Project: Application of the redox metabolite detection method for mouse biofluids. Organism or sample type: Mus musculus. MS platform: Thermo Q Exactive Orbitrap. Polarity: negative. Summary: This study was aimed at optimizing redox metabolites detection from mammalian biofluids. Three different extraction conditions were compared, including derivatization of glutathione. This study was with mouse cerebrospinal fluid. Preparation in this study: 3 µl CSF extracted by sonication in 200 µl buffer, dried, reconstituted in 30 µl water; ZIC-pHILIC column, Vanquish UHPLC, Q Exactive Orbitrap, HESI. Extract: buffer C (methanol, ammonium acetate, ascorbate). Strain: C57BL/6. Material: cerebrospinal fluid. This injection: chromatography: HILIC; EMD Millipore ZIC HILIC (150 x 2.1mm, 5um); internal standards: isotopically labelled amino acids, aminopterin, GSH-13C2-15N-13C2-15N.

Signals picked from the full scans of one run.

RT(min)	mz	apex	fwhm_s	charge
10.33	364.042	2.2e4	4	-
10.33	309.174	2.1e4	9	-
10.33	105.056	2.1e4	26	-
10.33	320.954	2.0e4	11	-
10.33	359.012	1.9e4	10	-
10.33	280.207	1.8e4	7	-
10.35	393.049	1.4e5	8	-
10.35	306.985	1.2e5	5	-
10.35	374.042	8.5e4	8	-
10.35	257.981	4.2e4	7	-
10.35	381.005	3.8e4	14	-
10.35	332.062	2.0e4	11	-
10.36	390.982	8.8e4	31	-
10.36	116.983	8.4e4	37	-
10.36	168.013	4.4e4	91	-
10.36	126.020	3.7e4	22	-
10.36	125.900	3.2e4	13	-
10.36	173.082	3.0e4	44	-
10.36	376.021	2.7e4	7	-
10.36	468.959	2.6e4	12	-
10.36	199.134	2.5e4	9	-
10.36	225.186	2.4e4	15	-
10.36	146.046	2.3e4	9	-
10.36	302.052	1.9e4	9	-
10.36	239.202	1.8e4	11	-
10.36	213.143	1.8e4	15	-
10.38	377.017	8.8e4	8	-
10.40	131.035	7.3e4	61	-
10.40	177.004	7.2e4	15	-
10.40	166.023	3.2e4	9	-
10.40	328.950	3.2e4	18	-
10.40	111.020	3.1e4	18	-
10.40	123.056	2.9e4	11	-
10.40	406.044	2.8e4	10	-
10.40	275.002	2.5e4	10	-
10.40	294.180	2.2e4	11	-
10.44	247.031	1.2e5	12	-
10.44	200.020	5.0e4	15	-
10.44	275.125	4.5e4	12	-
10.44	187.098	4.1e4	55	-
10.44	172.143	3.6e4	39	-
10.44	137.024	3.1e4	31	-
10.44	106.023	2.9e4	18	-
10.44	114.936	2.2e4	22	-
10.44	107.934	2.1e4	20	-
10.44	391.013	2.1e4	7	-
10.44	144.976	2.0e4	15	-
10.44	206.031	2.0e4	20	-
10.44	448.993	1.8e4	18	-
10.47	396.961	1.5e5	4	-
10.47	192.973	9.3e4	20	-
10.47	359.043	7.0e4	7	-
10.47	252.994	6.2e4	17	-
10.47	278.998	4.6e4	21	-
10.47	332.063	4.0e4	12	-
10.47	137.967	4.0e4	26	-
10.47	228.205	3.7e4	35	-
10.47	389.034	3.4e4	20	-
10.47	134.047	3.2e4	22	-
10.47	232.925	3.1e4	24	-
10.47	286.970	3.1e4	14	-
10.47	364.991	3.1e4	24	-
10.47	99.045	3.0e4	33	-
10.47	88.040	3.0e4	33	-
10.47	327.034	2.9e4	20	-
10.47	86.025	2.8e4	52	-
10.47	570.998	2.8e4	4	-
10.47	112.040	2.7e4	24	-
10.47	323.062	2.6e4	12	-
10.47	154.087	2.3e4	28	-
10.47	259.984	2.3e4	7	-
10.47	90.028	2.2e4	18	-
10.47	269.013	2.0e4	9	-
10.47	193.035	2.0e4	18	-
10.47	307.989	1.9e4	7	-
10.47	153.092	1.9e4	22	-
10.47	260.992	1.9e4	7	-
10.47	442.962	1.8e4	9	-
10.49	234.984	2.5e4	24	-
10.51	102.056	3.7e4	33	-
10.51	350.995	3.0e4	14	-
10.51	141.056	2.0e4	13	-
10.51	151.051	1.9e4	22	-
10.51	113.036	1.9e4	11	-
10.51	270.992	1.8e4	18	-
10.51	412.995	1.8e4	11	-
10.53	373.039	3.7e4	9	-
10.55	162.960	4.7e4	15	-
10.55	206.950	3.6e4	11	-
10.55	241.145	3.0e4	19	-
10.55	318.966	2.7e4	12	-
10.55	221.182	2.6e4	8	-
10.55	250.948	2.4e4	9	-
10.55	165.997	2.2e4	26	-
10.57	262.907	2.0e4	11	-
10.58	351.057	1.7e5	7	1
10.58	156.943	1.1e5	18	-
10.58	175.033	7.9e4	20	-
10.58	349.042	7.8e4	7	-
10.58	122.968	7.4e4	18	-
10.58	188.939	6.1e4	15	-
10.58	198.004	6.0e4	31	-
10.58	198.986	6.0e4	18	-
10.58	154.947	6.0e4	24	-
10.58	140.978	5.8e4	15	-
10.58	228.932	5.7e4	11	-
10.58	198.954	5.4e4	18	-
10.58	180.958	3.6e4	15	-
10.58	140.012	3.4e4	18	-
10.58	178.096	3.1e4	70	-
10.58	297.883	2.8e4	22	-
10.58	143.035	2.5e4	20	-
10.58	132.868	2.4e4	9	-
10.58	223.134	2.3e4	24	-
10.58	309.047	2.0e4	9	-
10.62	380.047	1.7e5	11	-
10.62	96.977	9.3e4	13	-
10.62	222.915	6.4e4	13	-
10.62	201.004	6.2e4	20	-
10.62	188.020	4.7e4	18	-
10.62	258.921	3.9e4	12	-
10.62	295.885	3.4e4	12	-
10.62	150.002	3.0e4	31	-
10.62	93.018	2.8e4	15	-
10.62	246.930	2.8e4	7	-
10.62	204.913	2.6e4	11	-
10.62	140.966	2.6e4	15	-
10.62	173.958	2.5e4	11	-
10.62	122.033	2.4e4	22	-
10.62	213.143	2.3e4	13	-
10.62	276.932	2.3e4	10	-
10.65	182.964	3.8e4	35	-
10.65	116.960	3.4e4	28	-
10.65	328.925	3.1e4	12	-
10.65	145.087	2.1e4	18	-
10.65	428.991	2.0e4	7	-
10.65	97.030	1.8e4	11	-
10.69	375.038	1.3e5	4	-
10.69	127.004	1.1e5	140	-
10.69	409.044	9.6e4	3	-
10.69	116.983	8.3e4	11	-
10.69	290.971	5.4e4	8	-
10.69	348.956	4.3e4	7	-
10.69	404.029	4.2e4	4	-
10.69	393.049	4.1e4	6	-
10.69	361.022	4.0e4	4	-
10.69	440.998	3.3e4	13	-
10.69	339.057	2.8e4	10	-
10.69	350.926	2.8e4	7	-
10.69	502.965	2.6e4	6	-
10.69	406.044	2.4e4	11	-
10.69	356.943	2.4e4	10	-
10.69	123.009	2.0e4	33	-
10.69	221.118	2.0e4	8	-
10.69	404.967	1.8e4	7	-
10.69	135.945	1.8e4	22	-
10.69	239.140	1.8e4	28	-
10.71	421.024	5.1e4	9	-
10.71	326.974	4.8e4	24	-
10.71	392.016	4.3e4	12	-
10.71	284.954	4.1e4	12	-
10.71	349.022	2.2e4	7	-
10.71	407.008	1.8e4	14	-
10.73	244.962	8.2e4	16	-
10.73	78.959	4.5e4	11	-
10.73	424.042	3.8e4	4	-
10.73	185.118	2.9e4	22	-
10.73	234.158	2.5e4	19	-
10.75	458.988	7.2e4	6	-
10.76	228.984	1.1e5	43	-
10.76	72.993	9.1e4	9	-
10.76	127.040	2.4e4	26	-
10.80	474.964	1.7e5	25	1
10.80	96.977	1.1e5	9	-
10.80	306.985	1.0e5	8	-
10.80	427.054	9.2e4	6	-
10.80	381.048	8.8e4	6	-
10.80	207.004	8.6e4	9	-
10.80	335.043	8.6e4	4	-
10.80	363.038	7.5e4	4	-
10.80	309.992	6.5e4	37	-
10.80	169.087	5.1e4	28	-
10.80	956.960	4.7e4	20	-
10.80	172.986	3.9e4	44	-
10.80	149.097	3.7e4	33	-
10.80	364.991	3.6e4	7	-
10.80	200.972	2.8e4	9	-
10.80	262.153	2.7e4	13	-
10.80	131.071	2.4e4	22	-
10.80	111.020	2.2e4	11	-
10.80	299.044	2.1e4	13	-
10.80	346.948	2.0e4	9	-
10.80	408.047	2.0e4	4	-
10.80	690.981	1.9e4	4	-
10.80	372.066	1.9e4	4	-
10.82	459.990	2.8e4	31	-
10.84	135.037	1.6e5	22	-
10.84	710.991	1.1e5	26	-
10.84	143.071	8.3e4	259	-
10.84	135.021	7.4e4	11	-
10.84	438.994	6.9e4	10	-
10.84	135.040	6.6e4	17	-
10.84	135.019	6.4e4	11	-
10.84	445.004	5.6e4	26	-
10.84	227.071	5.1e4	4	-
10.84	466.987	4.5e4	15	-
10.84	135.016	4.3e4	15	-
10.84	690.012	4.0e4	9	-
10.84	478.975	3.8e4	11	-
10.84	93.019	3.3e4	22	-
10.84	311.991	2.8e4	7	-
10.84	233.191	2.7e4	11	-
10.84	92.025	2.7e4	37	-
10.84	183.103	2.6e4	31	-
10.84	130.051	2.5e4	11	-
10.84	96.009	2.4e4	33	-
10.84	249.171	2.4e4	14	-
10.84	278.056	2.3e4	15	-
10.84	696.994	2.2e4	31	-
10.84	683.996	2.2e4	28	-
10.84	482.959	2.1e4	9	-
10.84	395.064	1.9e4	9	-
10.87	72.993	1.3e5	11	-
10.87	74.991	8.2e4	155	-
10.87	422.985	5.6e4	14	-
10.87	134.047	5.4e4	11	-
10.87	220.147	4.2e4	11	-
10.87	152.035	4.0e4	94	-
10.87	248.983	2.8e4	22	-
10.87	265.164	2.6e4	4	-
10.87	221.182	2.5e4	13	-
10.87	427.031	2.3e4	9	-
10.87	304.982	2.1e4	13	-
10.89	669.001	1.8e4	13	-
10.91	135.023	1.7e5	22	-
10.91	100.040	1.3e5	77	-
10.91	207.005	9.7e4	17	-
10.91	207.025	9.6e4	17	-
10.91	205.160	9.1e4	401	-
10.91	667.027	8.4e4	22	-
10.91	134.988	5.6e4	17	-
10.91	116.035	5.2e4	182	-
10.91	180.060	3.6e4	11	-
10.91	78.959	3.2e4	59	-
10.91	135.043	3.1e4	11	-
10.91	675.012	2.7e4	22	-
10.91	277.144	2.5e4	7	-
10.91	438.982	2.4e4	11	-
10.91	223.076	2.2e4	13	-
10.91	225.186	2.2e4	9	-
10.91	280.236	1.8e4	13	-
10.95	689.010	1.3e5	28	-
10.95	306.985	1.3e5	4	-
10.95	704.974	1.2e5	26	-
10.95	363.038	1.2e5	7	-
10.95	460.004	1.2e5	25	1
10.95	378.037	1.1e5	4	-
10.95	350.041	1.1e5	9	-
10.95	279.052	1.1e5	9	-
10.95	307.048	9.1e4	13	-
10.95	335.043	8.3e4	7	-
10.95	534.969	7.1e4	11	1
10.95	416.040	6.1e4	14	-
10.95	257.981	5.7e4	7	-
10.95	278.998	4.9e4	3	-
10.95	726.956	4.6e4	35	-
10.95	389.018	4.5e4	9	-
10.95	164.056	4.5e4	9	-
10.95	161.026	4.4e4	11	-
10.95	105.757	4.4e4	17	-
10.95	473.170	4.3e4	21	-
10.95	185.082	4.3e4	50	-
10.95	481.986	4.2e4	16	-
10.95	166.041	4.0e4	20	-
10.95	127.076	3.8e4	17	-
10.95	385.063	3.4e4	7	-
10.95	91.040	3.3e4	59	-
10.95	426.937	3.1e4	13	-
10.95	233.011	3.0e4	16	-
10.95	406.044	3.0e4	4	-
10.95	343.994	2.4e4	8	-
10.95	444.008	2.2e4	15	-
10.95	152.989	2.2e4	9	-
10.95	112.040	2.2e4	13	-
10.95	309.174	2.2e4	4	-
10.95	405.030	2.1e4	24	-
10.95	306.051	1.8e4	11	-
10.97	533.206	2.8e4	22	-
10.97	519.190	2.3e4	13	-
10.97	459.326	2.2e4	17	-
10.98	262.972	7.5e4	24	-
10.98	135.072	6.6e4	13	-
10.98	365.022	4.7e4	20	-
10.98	185.118	3.8e4	13	-
10.98	154.996	3.6e4	26	-
10.98	149.097	3.3e4	72	-
10.98	328.937	3.0e4	7	-
10.98	174.017	2.9e4	13	-
10.98	556.980	2.6e4	16	-
10.98	123.009	2.5e4	37	-
10.98	233.191	2.5e4	7	-
10.98	388.020	2.4e4	7	-
10.98	482.959	2.1e4	10	-
11.02	682.992	8.2e4	23	-
11.02	93.019	3.7e4	9	-
11.02	496.957	3.6e4	25	-
11.02	578.961	3.0e4	11	-
11.02	88.040	2.2e4	20	-
11.02	501.201	1.8e4	24	-
11.06	244.970	4.6e4	12	-
11.06	234.158	2.7e4	7	-
11.06	934.977	2.5e4	9	-
11.06	131.071	2.2e4	20	-
11.08	488.110	2.5e4	12	-
11.09	375.038	6.8e4	6	-
11.09	363.038	6.5e4	6	-
11.09	335.043	5.9e4	4	-
11.09	351.056	5.7e4	6	-
11.09	257.982	5.2e4	8	-
11.09	332.063	4.4e4	8	-
11.09	105.936	4.0e4	57	-
11.09	198.990	3.8e4	15	-
11.09	359.043	3.5e4	12	-
11.09	268.989	3.4e4	31	-
11.09	393.038	3.3e4	11	-
11.09	319.048	2.6e4	9	-
11.09	179.989	2.4e4	33	-
11.09	96.985	2.4e4	123	-
11.09	408.998	2.3e4	12	-
11.09	149.061	1.9e4	11	-
11.09	307.989	1.8e4	9	-
11.09	266.151	1.8e4	13	-
11.13	239.004	1.3e5	39	-
11.13	250.979	5.3e4	30	-
11.13	126.020	2.9e4	48	-
11.13	403.032	2.3e4	15	-
11.13	308.969	2.3e4	25	-
11.13	547.222	2.1e4	23	-
11.13	159.103	2.0e4	37	-
11.13	242.221	1.9e4	14	-
11.16	387.016	9.1e4	26	-
11.16	293.049	5.0e4	22	-
11.16	380.999	4.7e4	20	-
11.16	326.961	4.0e4	39	-
11.16	238.007	3.6e4	18	-
11.16	125.061	2.7e4	13	-
11.16	277.145	2.5e4	8	-
11.16	117.056	2.4e4	28	-
11.16	187.061	2.3e4	13	-
11.16	125.900	2.0e4	13	-
11.16	465.090	1.9e4	8	-
11.20	135.025	1.7e5	13	-
11.20	388.966	7.1e4	24	-
11.20	123.902	6.8e4	50	-
11.20	268.977	6.0e4	25	-
11.20	602.988	5.0e4	11	-
11.20	135.045	4.8e4	120	-
11.20	335.007	4.2e4	11	-
11.20	119.035	4.2e4	15	-
11.20	190.036	3.5e4	44	-
11.20	99.045	3.2e4	109	-
11.20	204.999	3.0e4	15	-
11.20	387.970	2.3e4	13	-
11.20	406.044	2.3e4	18	-
11.20	249.171	2.0e4	7	-
11.20	227.129	1.9e4	9	-
11.24	404.028	4.5e4	21	-
11.24	169.087	3.4e4	9	-
11.24	111.020	2.5e4	42	-
11.24	225.186	2.4e4	13	-
11.24	518.929	2.1e4	9	-
11.24	153.092	2.0e4	46	-
11.27	284.954	9.8e4	24	-
11.27	496.947	4.5e4	8	-
11.27	502.965	4.1e4	21	-
11.27	350.926	3.6e4	24	-
11.27	88.040	3.0e4	15	-
11.27	93.019	2.9e4	24	-
11.27	259.022	2.5e4	10	-
11.27	112.040	2.5e4	11	-
11.27	144.030	2.3e4	33	-
11.27	305.051	2.1e4	19	-
11.27	230.981	1.8e4	19	-
11.29	422.039	3.1e4	5	-
11.29	316.981	2.0e4	18	-
11.31	383.047	2.9e4	27	-
11.31	155.071	2.5e4	37	-
11.31	125.024	2.4e4	39	-
11.31	142.999	2.0e4	9	-
11.31	295.031	2.0e4	10	-
11.35	206.989	1.6e5	33	-
11.35	149.009	5.3e4	28	-
11.35	356.943	4.3e4	21	-
11.35	134.047	3.9e4	35	-
11.35	172.143	3.4e4	171	-
11.35	348.956	3.2e4	31	-
11.35	458.988	2.5e4	4	-
11.35	108.046	2.2e4	15	-
11.35	276.971	1.9e4	12	-
11.38	206.031	3.3e4	24	-
